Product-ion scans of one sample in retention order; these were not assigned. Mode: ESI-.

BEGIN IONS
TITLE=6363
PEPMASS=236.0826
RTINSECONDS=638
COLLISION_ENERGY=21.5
52.920 9
62.987 8
70.065 9
87.924 9
91.930 29
103.919 22
107.926 9
161.210 9
174.009 11
176.024 95
178.040 100
219.019 20
236.083 23
END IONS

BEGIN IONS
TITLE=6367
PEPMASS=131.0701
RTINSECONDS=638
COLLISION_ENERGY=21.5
85.064 16
87.044 32
99.924 40
113.023 6
113.925 100
131.070 24
END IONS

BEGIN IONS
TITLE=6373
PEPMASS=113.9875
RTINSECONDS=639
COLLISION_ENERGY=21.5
68.994 100
69.998 85
97.930 25
113.988 21
END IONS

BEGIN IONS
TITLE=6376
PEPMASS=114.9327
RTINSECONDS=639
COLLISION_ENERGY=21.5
68.994 19
97.930 9
99.924 60
114.933 100
END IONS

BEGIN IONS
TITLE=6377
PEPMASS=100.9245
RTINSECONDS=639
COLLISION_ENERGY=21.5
99.924 37
100.898 1
100.925 36
100.932 100
100.962 1
END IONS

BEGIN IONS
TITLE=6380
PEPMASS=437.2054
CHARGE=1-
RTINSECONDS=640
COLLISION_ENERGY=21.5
68.994 8
112.984 100
285.078 5
END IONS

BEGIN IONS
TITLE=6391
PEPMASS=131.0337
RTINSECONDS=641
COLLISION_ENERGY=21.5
59.049 3
85.064 10
86.874 3
87.044 22
98.937 8
99.924 30
103.003 3
106.929 3
113.023 3
113.925 100
131.034 9
END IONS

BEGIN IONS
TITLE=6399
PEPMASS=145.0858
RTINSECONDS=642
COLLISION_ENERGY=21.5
99.924 5
100.932 38
101.932 4
115.919 100
116.919 12
116.927 4
END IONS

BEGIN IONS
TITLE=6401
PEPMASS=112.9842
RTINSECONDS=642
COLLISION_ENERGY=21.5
68.994 100
112.984 10
END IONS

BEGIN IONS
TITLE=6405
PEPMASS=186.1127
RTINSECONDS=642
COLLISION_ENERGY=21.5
70.879 14
97.064 3
125.096 66
127.888 4
142.897 11
158.892 17
186.112 100
END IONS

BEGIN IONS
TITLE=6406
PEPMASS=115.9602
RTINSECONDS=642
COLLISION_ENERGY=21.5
99.924 100
115.961 6
END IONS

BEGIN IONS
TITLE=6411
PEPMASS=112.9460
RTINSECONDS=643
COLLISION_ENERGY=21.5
68.994 100
END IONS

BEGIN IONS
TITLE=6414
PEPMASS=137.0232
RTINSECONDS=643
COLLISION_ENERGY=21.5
51.629 8
61.533 9
62.391 8
69.711 22
69.715 100
70.457 8
73.393 9
74.450 9
93.033 53
137.023 67
END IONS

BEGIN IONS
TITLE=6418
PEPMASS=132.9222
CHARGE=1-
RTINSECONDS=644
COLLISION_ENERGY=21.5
100.932 8
115.919 100
116.919 5
132.922 19
END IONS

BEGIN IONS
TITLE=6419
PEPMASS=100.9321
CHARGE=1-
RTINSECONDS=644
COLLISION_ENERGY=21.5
99.924 27
100.898 1
100.925 26
100.932 100
100.964 1
END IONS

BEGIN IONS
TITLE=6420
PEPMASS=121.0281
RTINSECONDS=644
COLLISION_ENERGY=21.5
69.759 20
72.840 1
94.028 2
121.028 100
END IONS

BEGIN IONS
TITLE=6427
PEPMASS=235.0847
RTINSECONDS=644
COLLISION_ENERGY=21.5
52.968 14
90.932 38
102.932 22
103.919 15
128.984 24
145.016 100
146.959 57
173.012 23
178.041 17
END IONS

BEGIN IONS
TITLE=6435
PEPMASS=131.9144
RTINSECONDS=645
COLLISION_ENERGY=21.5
99.924 7
100.932 7
115.919 100
END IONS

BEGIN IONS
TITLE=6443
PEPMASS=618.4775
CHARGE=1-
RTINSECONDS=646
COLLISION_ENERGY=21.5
92.016 1
122.994 1
145.176 1
181.060 1
292.842 1
386.282 1
541.379 1
587.931 2
618.477 100
END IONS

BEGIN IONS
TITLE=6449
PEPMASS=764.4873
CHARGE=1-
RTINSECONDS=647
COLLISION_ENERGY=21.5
84.946 5
277.217 66
279.233 91
413.209 3
415.225 3
502.257 5
504.273 3
764.487 100
END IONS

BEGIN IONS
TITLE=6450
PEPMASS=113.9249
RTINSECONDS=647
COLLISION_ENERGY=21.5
68.994 44
69.998 36
71.089 2
71.093 2
97.930 11
113.925 100
END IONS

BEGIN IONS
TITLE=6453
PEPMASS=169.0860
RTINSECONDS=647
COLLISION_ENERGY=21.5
57.033 4
70.934 20
70.938 4
71.049 9
83.049 5
97.065 6
123.080 4
125.059 5
125.096 100
169.086 42
END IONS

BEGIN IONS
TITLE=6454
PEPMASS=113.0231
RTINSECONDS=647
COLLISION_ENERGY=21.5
68.994 100
END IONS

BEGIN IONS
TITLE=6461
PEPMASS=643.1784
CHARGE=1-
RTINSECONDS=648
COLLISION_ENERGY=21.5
51.947 4
70.898 23
100.932 19
104.046 5
115.919 53
122.078 5
158.975 100
179.826 5
200.903 5
229.280 5
243.167 5
341.138 5
452.027 6
END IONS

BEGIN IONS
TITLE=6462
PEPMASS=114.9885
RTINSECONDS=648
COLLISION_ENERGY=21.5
68.994 18
71.092 4
97.930 11
99.924 100
END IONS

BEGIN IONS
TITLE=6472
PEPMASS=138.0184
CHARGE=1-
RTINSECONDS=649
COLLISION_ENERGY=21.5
102.988 3
108.020 8
111.008 4
138.018 100
END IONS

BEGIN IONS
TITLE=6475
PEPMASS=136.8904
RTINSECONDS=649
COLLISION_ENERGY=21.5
93.033 26
95.942 3
136.890 100
END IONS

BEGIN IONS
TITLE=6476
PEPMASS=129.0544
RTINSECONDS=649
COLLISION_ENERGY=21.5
52.925 5
69.003 100
69.007 56
78.023 5
85.028 18
95.081 5
99.924 23
101.023 11
129.055 8
END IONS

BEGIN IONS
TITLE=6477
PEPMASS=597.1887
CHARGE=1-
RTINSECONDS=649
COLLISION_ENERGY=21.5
100.932 16
112.984 12
115.919 32
158.974 100
193.940 5
350.134 5
427.904 5
END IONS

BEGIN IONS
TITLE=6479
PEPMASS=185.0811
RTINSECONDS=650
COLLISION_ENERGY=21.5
82.893 7
113.085 6
119.844 7
125.096 16
126.882 6
138.890 8
140.899 61
141.091 85
156.894 100
166.183 6
185.081 58
END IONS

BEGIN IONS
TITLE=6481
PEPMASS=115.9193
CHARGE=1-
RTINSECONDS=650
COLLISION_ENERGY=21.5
70.015 4
99.924 11
115.919 100
END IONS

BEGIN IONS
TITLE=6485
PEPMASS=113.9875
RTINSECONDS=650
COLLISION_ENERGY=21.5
68.994 100
69.998 82
70.895 5
70.899 7
97.930 23
113.987 18
END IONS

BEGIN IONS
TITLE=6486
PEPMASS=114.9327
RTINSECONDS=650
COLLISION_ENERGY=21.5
68.994 19
97.930 11
99.924 77
114.933 100
END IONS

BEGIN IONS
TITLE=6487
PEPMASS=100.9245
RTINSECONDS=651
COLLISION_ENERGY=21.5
83.929 2
100.925 100
END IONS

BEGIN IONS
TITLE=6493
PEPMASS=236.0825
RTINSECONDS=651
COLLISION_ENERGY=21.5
87.924 8
91.930 19
103.919 23
107.925 7
145.929 8
174.008 18
175.050 7
176.024 53
178.040 100
190.928 8
236.082 24
END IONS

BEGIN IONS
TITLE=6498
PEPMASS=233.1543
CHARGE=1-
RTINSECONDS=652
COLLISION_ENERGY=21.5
67.046 1
74.987 1
83.049 1
88.863 1
188.942 2
233.154 100
END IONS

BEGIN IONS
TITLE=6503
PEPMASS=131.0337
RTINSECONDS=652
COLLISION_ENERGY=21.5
69.033 4
70.028 47
85.064 11
87.044 25
98.938 10
99.924 31
113.925 100
118.003 5
131.034 16
END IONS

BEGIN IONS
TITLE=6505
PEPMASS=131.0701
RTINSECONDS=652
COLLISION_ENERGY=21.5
59.931 5
85.064 10
87.044 33
89.049 6
99.924 55
113.925 100
126.027 6
131.070 25
END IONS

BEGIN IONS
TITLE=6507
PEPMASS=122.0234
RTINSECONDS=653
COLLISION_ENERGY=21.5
70.338 63
94.028 31
122.023 100
END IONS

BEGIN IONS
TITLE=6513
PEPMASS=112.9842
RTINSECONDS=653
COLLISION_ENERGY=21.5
68.994 100
112.984 9
END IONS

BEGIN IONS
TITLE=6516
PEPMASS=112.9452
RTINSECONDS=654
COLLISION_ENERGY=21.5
68.994 100
END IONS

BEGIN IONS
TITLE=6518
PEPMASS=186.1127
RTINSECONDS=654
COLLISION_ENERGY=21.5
59.012 4
99.924 4
125.096 63
127.889 4
139.888 4
142.095 5
142.123 4
142.897 15
158.892 19
165.041 3
186.113 100
END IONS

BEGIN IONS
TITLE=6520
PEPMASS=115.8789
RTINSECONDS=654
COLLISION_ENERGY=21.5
70.391 14
99.924 100
END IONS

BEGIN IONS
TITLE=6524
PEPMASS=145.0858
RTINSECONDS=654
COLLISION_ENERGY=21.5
83.049 4
99.924 8
100.932 65
101.059 4
101.932 6
115.919 100
116.919 9
116.927 4
END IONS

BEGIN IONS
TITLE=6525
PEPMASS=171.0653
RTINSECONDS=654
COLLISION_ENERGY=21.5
74.015 10
101.885 9
127.075 100
127.112 29
171.066 52
END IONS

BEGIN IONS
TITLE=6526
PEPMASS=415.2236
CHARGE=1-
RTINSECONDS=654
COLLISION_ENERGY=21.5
124.870 86
176.178 100
293.895 98
356.158 84
END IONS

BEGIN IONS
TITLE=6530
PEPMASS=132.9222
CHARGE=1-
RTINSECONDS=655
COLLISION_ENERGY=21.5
100.932 8
115.919 100
116.920 5
132.922 20
END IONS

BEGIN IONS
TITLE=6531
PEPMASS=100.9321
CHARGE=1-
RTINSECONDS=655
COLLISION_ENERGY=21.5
83.929 1
100.932 100
END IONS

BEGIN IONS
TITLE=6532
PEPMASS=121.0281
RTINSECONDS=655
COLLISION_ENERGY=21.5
50.153 1
70.333 2
70.807 11
83.609 2
94.028 4
121.028 100
END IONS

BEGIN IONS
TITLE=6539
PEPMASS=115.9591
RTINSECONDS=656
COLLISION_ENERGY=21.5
70.545 12
99.924 100
115.961 5
END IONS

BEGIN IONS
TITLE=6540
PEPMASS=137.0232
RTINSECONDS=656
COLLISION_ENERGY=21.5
93.033 85
106.998 14
137.023 100
END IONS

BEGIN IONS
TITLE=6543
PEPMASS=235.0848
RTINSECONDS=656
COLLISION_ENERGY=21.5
84.057 20
89.924 18
90.932 85
102.932 34
103.919 31
106.926 26
128.984 29
145.016 100
146.959 70
173.011 35
178.039 22
202.939 35
END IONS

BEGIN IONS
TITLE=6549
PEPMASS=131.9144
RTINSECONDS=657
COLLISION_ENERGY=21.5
99.924 7
100.932 5
115.919 100
END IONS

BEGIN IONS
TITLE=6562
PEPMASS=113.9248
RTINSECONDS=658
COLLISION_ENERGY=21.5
59.049 2
68.994 50
69.998 43
97.930 10
113.925 100
END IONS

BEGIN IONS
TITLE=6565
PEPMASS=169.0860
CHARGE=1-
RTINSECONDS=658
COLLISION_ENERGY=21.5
71.049 7
97.065 4
98.095 3
125.048 3
125.060 10
125.096 100
169.086 44
END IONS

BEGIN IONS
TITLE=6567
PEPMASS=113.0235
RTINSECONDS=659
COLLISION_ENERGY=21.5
68.994 100
END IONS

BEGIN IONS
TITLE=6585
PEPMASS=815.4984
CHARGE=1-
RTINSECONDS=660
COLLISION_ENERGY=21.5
59.634 1
63.860 1
67.525 1
90.614 5
97.267 4
102.937 1
182.605 1
218.503 1
219.139 3
815.498 100
END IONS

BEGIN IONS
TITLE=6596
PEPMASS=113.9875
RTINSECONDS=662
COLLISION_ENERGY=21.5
68.994 100
69.998 86
97.930 26
113.987 19
END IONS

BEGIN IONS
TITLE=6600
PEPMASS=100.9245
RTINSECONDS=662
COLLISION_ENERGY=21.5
99.924 32
100.903 1
100.925 29
100.932 100
100.964 1
END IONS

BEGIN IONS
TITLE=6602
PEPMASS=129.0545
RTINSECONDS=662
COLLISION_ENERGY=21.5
65.000 14
84.938 19
85.028 54
95.927 15
99.924 100
101.023 18
129.055 37
END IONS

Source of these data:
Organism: Solanum lycopersicum
MS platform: Thermo Q Exactive Plus Orbitrap
Material: roots
Extract: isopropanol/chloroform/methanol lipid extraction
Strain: Moneymaker
Treatment: hypoxia (48 h waterlogging)
Method: C30 reversed phase, negative mode
Run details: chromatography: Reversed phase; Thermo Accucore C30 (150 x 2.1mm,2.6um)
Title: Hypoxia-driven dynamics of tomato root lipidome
